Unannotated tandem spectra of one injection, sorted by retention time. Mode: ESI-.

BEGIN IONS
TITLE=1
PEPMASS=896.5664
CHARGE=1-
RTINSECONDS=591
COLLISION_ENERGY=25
564.688 5
482.858 6
194.153 5
112.985 100
110.023 5
END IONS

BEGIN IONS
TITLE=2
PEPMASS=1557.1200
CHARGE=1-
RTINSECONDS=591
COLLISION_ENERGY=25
777.563 7
776.565 5
765.536 24
764.528 27
705.533 5
704.537 6
478.299 6
329.251 7
327.235 7
304.237 26
303.234 100
282.254 7
281.249 34
259.246 8
256.237 5
255.233 18
241.218 10
140.011 4
END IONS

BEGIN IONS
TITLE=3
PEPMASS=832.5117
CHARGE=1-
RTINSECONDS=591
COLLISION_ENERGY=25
772.576 5
764.527 36
478.299 7
329.250 12
305.252 2
303.234 100
283.255 3
282.253 2
281.250 48
280.238 3
279.233 3
259.245 6
255.235 5
196.038 3
112.985 29
END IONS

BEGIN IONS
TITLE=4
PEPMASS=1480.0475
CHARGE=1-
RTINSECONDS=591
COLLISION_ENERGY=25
764.526 36
730.546 3
714.512 23
688.489 12
483.839 3
478.299 8
329.250 8
318.688 3
303.234 65
281.250 69
259.246 5
255.233 20
253.218 100
227.203 4
140.012 8
100.888 3
87.064 3
78.958 3
END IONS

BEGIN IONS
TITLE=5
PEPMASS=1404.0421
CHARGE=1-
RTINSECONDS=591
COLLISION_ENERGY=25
833.272 3
714.512 39
688.496 9
432.255 4
301.948 6
281.250 49
270.940 3
255.235 5
253.218 100
82.017 3
END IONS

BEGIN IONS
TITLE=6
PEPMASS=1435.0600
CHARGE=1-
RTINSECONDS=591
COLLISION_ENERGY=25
715.509 25
714.507 22
662.976 6
478.296 5
452.397 7
451.264 6
419.107 5
351.740 5
291.772 5
282.254 14
281.250 62
254.222 19
253.218 100
110.986 5
87.025 4
END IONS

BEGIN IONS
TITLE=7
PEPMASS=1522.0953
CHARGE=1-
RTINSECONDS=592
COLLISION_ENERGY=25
1103.489 2
765.533 3
764.527 40
742.542 9
738.501 9
714.506 5
704.528 7
478.297 8
329.250 6
303.234 100
281.250 41
279.234 6
259.245 6
255.234 20
253.218 19
241.218 8
196.039 3
140.011 5
END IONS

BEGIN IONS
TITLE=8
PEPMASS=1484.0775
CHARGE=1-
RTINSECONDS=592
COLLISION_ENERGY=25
1470.252 3
766.534 4
765.530 5
764.526 39
738.507 5
704.534 6
537.663 3
478.295 7
329.256 3
314.295 3
304.238 6
303.234 100
281.249 40
259.244 5
255.235 13
253.219 4
241.218 9
140.011 3
END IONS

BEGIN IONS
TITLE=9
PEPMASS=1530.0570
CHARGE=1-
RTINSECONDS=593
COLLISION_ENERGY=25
765.528 3
764.670 4
764.526 40
755.536 3
738.517 5
634.458 2
478.297 8
341.144 2
329.251 6
304.237 2
303.234 100
281.282 3
281.250 39
259.245 6
255.234 7
253.218 4
140.012 4
78.958 3
END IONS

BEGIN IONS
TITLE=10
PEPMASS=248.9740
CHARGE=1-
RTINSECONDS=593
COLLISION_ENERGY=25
248.974 100
END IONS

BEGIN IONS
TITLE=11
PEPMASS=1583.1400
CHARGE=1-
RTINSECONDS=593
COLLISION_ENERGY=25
850.972 4
803.584 5
765.522 25
764.527 35
714.232 4
478.294 6
329.250 5
327.234 10
304.236 26
303.234 100
301.903 14
282.254 9
281.250 54
259.608 4
259.243 7
255.234 6
253.216 4
241.218 11
END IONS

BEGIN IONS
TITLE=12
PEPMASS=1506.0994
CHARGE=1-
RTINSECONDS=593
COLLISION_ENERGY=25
1418.487 3
730.546 7
714.510 32
701.405 4
688.503 9
652.893 4
478.298 4
329.250 9
304.237 6
303.233 14
301.902 10
281.283 5
281.250 63
275.406 4
255.234 9
253.247 6
253.218 100
131.028 3
END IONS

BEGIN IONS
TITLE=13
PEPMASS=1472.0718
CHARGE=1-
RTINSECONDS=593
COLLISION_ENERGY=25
761.265 3
714.509 36
688.494 9
496.688 3
281.250 45
271.314 3
258.302 3
255.234 11
253.218 100
140.011 3
101.999 3
END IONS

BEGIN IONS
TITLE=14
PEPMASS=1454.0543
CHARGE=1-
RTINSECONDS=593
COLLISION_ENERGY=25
764.523 37
738.512 10
704.526 7
688.500 7
674.510 5
597.506 5
478.294 9
392.214 4
303.234 100
281.249 44
259.243 7
255.234 23
253.218 40
241.216 5
227.201 7
170.098 4
140.011 6
78.959 4
END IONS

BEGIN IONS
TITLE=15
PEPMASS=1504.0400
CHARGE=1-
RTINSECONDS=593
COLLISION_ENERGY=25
1148.536 13
801.601 10
786.228 10
764.526 22
738.510 16
522.100 9
443.485 9
327.233 10
308.031 9
303.234 100
281.250 40
279.234 9
255.234 28
253.219 23
245.072 11
170.190 11
117.091 10
109.637 9
END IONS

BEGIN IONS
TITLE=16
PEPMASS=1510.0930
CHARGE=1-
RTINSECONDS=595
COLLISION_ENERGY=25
764.528 45
730.543 4
704.531 4
478.295 8
329.249 4
303.234 100
281.250 45
259.244 6
255.232 5
253.218 3
241.218 5
196.037 3
140.011 4
END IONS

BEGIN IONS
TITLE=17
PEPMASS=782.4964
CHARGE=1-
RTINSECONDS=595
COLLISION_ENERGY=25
772.812 4
714.509 48
478.289 5
281.250 64
279.234 8
255.233 8
253.218 100
END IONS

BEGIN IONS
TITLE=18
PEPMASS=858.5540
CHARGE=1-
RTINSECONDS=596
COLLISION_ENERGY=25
790.539 3
357.744 3
345.938 3
329.249 10
281.251 6
194.224 3
138.898 2
112.985 100
END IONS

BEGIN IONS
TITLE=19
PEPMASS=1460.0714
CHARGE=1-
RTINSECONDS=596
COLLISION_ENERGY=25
1122.642 5
1019.898 4
714.510 61
301.949 6
281.250 63
279.235 34
255.234 12
253.218 100
196.038 4
END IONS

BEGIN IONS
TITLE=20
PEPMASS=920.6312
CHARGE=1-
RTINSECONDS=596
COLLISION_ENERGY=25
874.630 30
672.306 12
657.654 12
571.518 11
443.242 13
295.284 12
276.082 13
186.831 12
174.956 100
146.961 30
112.985 37
101.024 11
89.024 13
END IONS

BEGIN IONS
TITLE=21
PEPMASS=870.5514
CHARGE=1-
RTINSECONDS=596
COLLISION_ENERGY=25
572.806 11
419.344 13
305.247 10
301.906 18
255.989 11
213.830 39
112.985 100
87.035 9
END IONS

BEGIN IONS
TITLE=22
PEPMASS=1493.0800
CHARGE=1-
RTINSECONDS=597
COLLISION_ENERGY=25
747.519 50
746.517 57
437.287 10
436.285 31
419.280 2
418.271 10
328.238 36
327.234 100
301.897 2
284.248 15
283.244 39
253.218 3
230.201 2
229.197 7
196.038 4
140.012 2
78.958 4
END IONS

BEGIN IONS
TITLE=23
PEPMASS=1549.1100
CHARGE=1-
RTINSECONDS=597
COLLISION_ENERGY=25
765.521 31
764.529 32
743.544 16
742.541 19
731.544 13
730.545 22
304.237 27
303.234 100
301.901 22
282.253 21
281.250 76
279.234 20
267.233 14
259.245 10
255.233 17
253.218 28
241.219 13
78.958 10
END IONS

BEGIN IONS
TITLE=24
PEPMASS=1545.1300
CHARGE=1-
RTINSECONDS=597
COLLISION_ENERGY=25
882.754 16
769.561 47
768.557 42
701.540 50
700.533 47
532.899 14
519.598 14
519.508 14
306.254 16
305.251 43
301.899 31
282.254 14
281.250 39
279.236 31
255.234 24
254.223 16
253.218 100
97.800 12
END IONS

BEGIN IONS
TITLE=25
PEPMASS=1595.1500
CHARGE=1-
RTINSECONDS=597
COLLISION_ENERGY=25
1007.570 17
769.564 44
768.553 40
751.554 49
750.550 29
574.631 24
459.504 17
305.250 48
304.238 37
303.234 100
301.978 17
301.884 17
281.250 39
279.235 26
255.234 35
121.485 16
90.833 15
89.609 15
END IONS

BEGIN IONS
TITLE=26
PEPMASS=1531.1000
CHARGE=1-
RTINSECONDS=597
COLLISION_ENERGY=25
765.532 9
764.532 11
747.521 57
746.514 60
478.298 4
437.290 9
436.285 30
418.277 8
328.238 33
327.234 100
304.237 12
303.234 40
284.248 13
283.244 41
281.250 17
229.197 10
140.012 6
78.958 7
END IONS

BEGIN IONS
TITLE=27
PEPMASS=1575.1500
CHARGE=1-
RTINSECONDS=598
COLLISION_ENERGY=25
790.553 13
769.564 69
768.562 59
731.547 62
730.544 74
329.249 10
306.255 14
305.250 73
303.234 10
282.254 28
281.250 100
279.234 46
268.239 16
267.234 66
256.238 11
255.234 71
241.218 20
112.985 17
END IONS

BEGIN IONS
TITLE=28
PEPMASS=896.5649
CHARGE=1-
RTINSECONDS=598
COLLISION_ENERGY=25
304.095 6
231.778 7
222.071 7
112.985 100
101.913 7
87.045 6
END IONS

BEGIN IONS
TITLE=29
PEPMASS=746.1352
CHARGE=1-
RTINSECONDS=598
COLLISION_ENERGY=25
436.285 35
418.274 11
327.234 100
283.244 50
229.197 8
196.038 3
140.011 4
78.958 2
END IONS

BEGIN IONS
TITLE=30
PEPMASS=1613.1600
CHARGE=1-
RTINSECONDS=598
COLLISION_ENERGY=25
1578.757 39
769.561 56
768.566 86
576.682 36
305.250 100
301.883 41
281.249 49
279.233 34
255.234 51
221.180 36
195.980 30
137.563 37
133.503 33
110.435 36
99.472 33
END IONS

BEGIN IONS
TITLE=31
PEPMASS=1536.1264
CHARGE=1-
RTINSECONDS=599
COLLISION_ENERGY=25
790.547 9
731.546 4
730.542 100
480.313 5
466.293 3
329.250 7
327.235 2
303.234 3
281.250 42
267.234 73
255.234 30
253.218 4
241.218 21
202.607 2
168.043 2
78.631 2
END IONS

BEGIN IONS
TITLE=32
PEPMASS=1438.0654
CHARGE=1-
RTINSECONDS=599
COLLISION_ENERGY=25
920.452 3
746.516 79
472.825 3
436.286 30
418.275 7
327.234 100
290.090 8
283.244 41
253.220 3
229.196 4
196.039 2
140.011 3
87.008 4
85.093 2
78.958 3
END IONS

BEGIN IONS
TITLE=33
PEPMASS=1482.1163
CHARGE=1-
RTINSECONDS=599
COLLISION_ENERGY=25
1333.635 9
730.542 93
676.531 90
431.045 12
327.235 9
303.235 26
281.250 54
279.234 22
267.234 75
255.234 40
253.219 21
241.219 20
227.202 100
111.024 9
89.106 8
END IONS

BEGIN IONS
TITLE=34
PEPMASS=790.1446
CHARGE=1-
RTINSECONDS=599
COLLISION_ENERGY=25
730.542 60
480.307 5
466.297 2
329.250 4
281.250 54
269.249 3
267.234 100
255.234 44
253.219 8
241.218 25
224.070 3
168.044 4
END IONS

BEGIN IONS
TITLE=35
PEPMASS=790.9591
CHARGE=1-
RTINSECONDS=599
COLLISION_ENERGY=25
731.547 18
730.543 36
480.313 6
466.298 2
329.250 3
282.253 5
281.250 54
269.249 3
268.237 11
267.234 100
256.238 4
255.234 44
253.218 6
242.221 3
241.218 24
224.070 3
168.043 5
END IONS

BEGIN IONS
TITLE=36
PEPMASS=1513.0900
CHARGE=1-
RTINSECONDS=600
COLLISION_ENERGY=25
765.535 6
764.532 7
747.520 51
746.516 46
437.288 10
436.285 28
418.276 7
328.238 34
327.234 100
304.238 8
303.233 23
301.948 5
284.248 14
283.244 44
282.255 4
281.250 11
229.197 7
78.958 5
END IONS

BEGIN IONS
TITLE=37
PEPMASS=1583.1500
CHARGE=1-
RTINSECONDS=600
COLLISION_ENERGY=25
828.144 23
777.570 62
776.561 95
731.550 43
730.548 67
584.962 20
352.290 23
330.255 29
329.250 90
304.235 34
303.234 96
281.249 54
268.236 21
267.235 100
255.233 31
179.117 19
100.395 22
75.762 19
END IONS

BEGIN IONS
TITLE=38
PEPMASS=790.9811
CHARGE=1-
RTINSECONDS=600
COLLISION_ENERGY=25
731.548 16
730.542 39
480.310 4
329.251 2
282.252 6
281.250 47
269.249 3
268.237 11
267.234 100
256.237 4
255.234 41
253.217 9
241.218 20
224.069 2
168.043 5
END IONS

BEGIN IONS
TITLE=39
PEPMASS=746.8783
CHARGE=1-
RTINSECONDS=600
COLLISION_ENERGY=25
437.288 3
436.285 36
418.274 11
328.237 13
327.234 100
284.248 6
283.244 53
249.187 2
229.197 9
196.038 4
140.012 5
78.958 3
END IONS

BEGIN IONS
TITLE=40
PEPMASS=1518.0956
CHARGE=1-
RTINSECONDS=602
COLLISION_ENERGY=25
772.532 20
747.520 5
746.517 55
462.302 7
436.285 20
418.275 5
328.238 5
327.234 100
301.905 3
283.244 41
229.196 6
196.039 3
140.012 3
78.958 5
END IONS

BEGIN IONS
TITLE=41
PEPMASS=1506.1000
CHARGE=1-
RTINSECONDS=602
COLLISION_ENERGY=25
788.747 11
748.527 12
747.523 28
746.516 22
730.540 39
714.511 24
700.530 41
436.284 16
328.238 27
327.234 63
301.901 27
284.250 12
283.245 23
281.250 40
279.233 40
267.235 29
255.234 21
253.218 100
END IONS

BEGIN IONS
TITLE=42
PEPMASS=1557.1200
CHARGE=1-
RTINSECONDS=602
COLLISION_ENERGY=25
773.537 11
772.530 11
751.551 7
750.548 11
747.522 52
746.520 44
437.289 10
436.287 25
418.275 8
328.237 31
327.235 100
304.239 8
303.235 21
284.248 11
283.244 45
281.250 9
189.578 7
105.704 6
END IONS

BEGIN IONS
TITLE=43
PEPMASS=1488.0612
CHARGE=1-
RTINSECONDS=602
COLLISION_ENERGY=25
828.995 4
772.530 24
746.517 56
741.535 4
740.518 21
714.512 4
462.300 10
436.285 25
418.277 4
327.234 100
283.243 43
281.249 30
280.236 7
279.234 71
255.234 5
253.217 11
229.195 6
140.012 5
END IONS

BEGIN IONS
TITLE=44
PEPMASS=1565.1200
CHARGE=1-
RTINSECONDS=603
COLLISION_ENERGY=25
1023.582 7
907.751 9
773.531 29
772.684 8
772.531 29
747.523 14
746.521 17
462.302 21
436.282 10
333.022 6
328.238 33
327.235 100
283.245 40
281.254 9
267.234 8
124.395 6
80.631 7
END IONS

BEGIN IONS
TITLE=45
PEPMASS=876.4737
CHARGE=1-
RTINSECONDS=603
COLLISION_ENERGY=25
724.747 12
712.610 10
671.331 11
657.164 10
520.239 100
457.191 46
327.235 30
321.280 9
307.266 12
283.244 16
281.249 13
241.014 46
223.965 21
215.754 12
164.927 26
152.995 11
78.958 15
END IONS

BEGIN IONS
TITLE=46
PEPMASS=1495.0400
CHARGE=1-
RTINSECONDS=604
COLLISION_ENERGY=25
749.531 3
748.520 6
747.519 53
746.517 54
437.289 12
436.285 26
419.280 3
418.273 8
328.237 35
327.234 100
284.247 16
283.278 3
283.244 45
239.239 2
229.197 6
196.039 3
140.012 4
78.958 4
END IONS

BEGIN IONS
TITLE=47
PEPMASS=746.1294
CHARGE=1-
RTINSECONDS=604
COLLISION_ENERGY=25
436.285 34
418.275 10
327.234 100
301.905 2
283.244 44
249.187 2
229.197 8
196.038 4
140.011 5
78.958 2
END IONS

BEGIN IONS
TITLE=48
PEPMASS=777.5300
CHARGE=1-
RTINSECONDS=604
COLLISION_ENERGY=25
717.530 20
491.335 12
490.331 8
466.294 9
330.254 38
329.250 41
328.238 50
327.234 49
304.238 74
303.234 100
284.246 18
283.243 21
270.254 31
269.249 50
256.237 9
255.234 19
254.221 22
253.218 35
END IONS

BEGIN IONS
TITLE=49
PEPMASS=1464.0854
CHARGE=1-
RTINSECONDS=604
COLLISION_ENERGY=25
772.531 7
748.519 5
747.519 13
746.516 67
597.335 3
553.883 3
449.037 3
448.352 3
436.286 26
418.275 8
328.237 8
327.234 100
327.190 6
284.247 4
283.245 43
279.235 3
229.196 5
196.039 4
END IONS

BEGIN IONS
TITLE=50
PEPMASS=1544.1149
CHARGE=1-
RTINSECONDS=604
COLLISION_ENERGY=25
1509.680 3
794.141 2
773.534 5
772.532 71
768.558 3
580.465 2
568.845 2
462.303 24
444.290 7
328.236 3
327.234 100
283.244 39
279.234 3
253.218 7
229.196 8
196.038 2
140.011 5
78.958 4
END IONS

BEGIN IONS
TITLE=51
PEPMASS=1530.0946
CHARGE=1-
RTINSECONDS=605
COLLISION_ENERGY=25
1455.530 7
772.527 15
746.516 68
636.624 6
436.284 24
418.269 6
369.713 5
327.234 100
301.867 5
283.242 36
235.860 5
229.198 6
113.788 5
95.775 5
93.868 5
91.956 5
78.958 5
END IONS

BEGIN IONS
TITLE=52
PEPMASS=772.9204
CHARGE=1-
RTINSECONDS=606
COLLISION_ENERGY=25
463.304 5
462.301 33
444.291 8
328.237 14
327.234 100
284.248 6
283.244 48
229.197 7
196.038 5
140.012 5
78.958 3
END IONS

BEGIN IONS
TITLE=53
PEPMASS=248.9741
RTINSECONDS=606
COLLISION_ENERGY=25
248.974 100
80.026 1
END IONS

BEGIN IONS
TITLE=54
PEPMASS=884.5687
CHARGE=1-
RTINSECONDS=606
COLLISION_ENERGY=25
854.339 3
404.813 3
302.963 2
112.985 100
END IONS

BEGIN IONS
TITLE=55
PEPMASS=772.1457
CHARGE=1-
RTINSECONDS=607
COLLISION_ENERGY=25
462.301 31
444.289 9
327.234 100
283.244 45
229.196 7
196.037 2
140.011 4
END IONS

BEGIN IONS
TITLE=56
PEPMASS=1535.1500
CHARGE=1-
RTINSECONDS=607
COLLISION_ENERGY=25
982.373 5
757.563 68
756.558 53
703.553 50
702.546 62
466.334 9
303.233 7
301.218 5
282.253 28
281.249 81
279.235 12
268.238 19
267.234 84
255.236 5
254.222 30
253.218 100
161.581 5
105.204 5
END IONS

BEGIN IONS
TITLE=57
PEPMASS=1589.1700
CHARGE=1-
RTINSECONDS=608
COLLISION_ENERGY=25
1382.329 14
1301.203 10
759.999 11
757.561 62
756.559 61
636.198 10
501.912 12
330.248 10
282.253 27
281.250 94
268.237 16
267.234 100
253.219 11
199.428 11
137.409 10
127.562 9
113.570 9
END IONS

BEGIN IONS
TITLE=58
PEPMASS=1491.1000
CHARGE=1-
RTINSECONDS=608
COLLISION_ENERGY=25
774.545 5
773.536 52
772.530 45
747.529 5
705.740 4
495.545 4
463.305 9
462.301 24
444.292 10
328.238 37
327.234 100
303.234 8
301.951 10
284.248 11
283.244 39
229.197 7
196.039 3
78.958 6
END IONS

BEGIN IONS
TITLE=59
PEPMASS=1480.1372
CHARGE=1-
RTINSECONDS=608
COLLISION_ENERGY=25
764.526 4
762.563 5
703.550 4
702.547 82
701.537 3
700.529 3
466.334 7
301.219 4
281.250 2
254.222 6
253.218 100
227.201 2
END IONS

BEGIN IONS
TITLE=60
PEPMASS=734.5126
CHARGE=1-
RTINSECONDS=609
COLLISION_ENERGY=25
734.515 22
674.516 10
464.317 2
450.301 21
432.290 7
329.252 3
301.219 100
257.228 21
255.234 2
227.202 32
203.180 4
140.011 3
END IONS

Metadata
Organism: Homo sapiens
Instrument: ABI Sciex 6600 TripleTOF
Strain: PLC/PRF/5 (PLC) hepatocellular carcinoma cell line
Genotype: circLARP2 knockout
Material: Cultured cells
This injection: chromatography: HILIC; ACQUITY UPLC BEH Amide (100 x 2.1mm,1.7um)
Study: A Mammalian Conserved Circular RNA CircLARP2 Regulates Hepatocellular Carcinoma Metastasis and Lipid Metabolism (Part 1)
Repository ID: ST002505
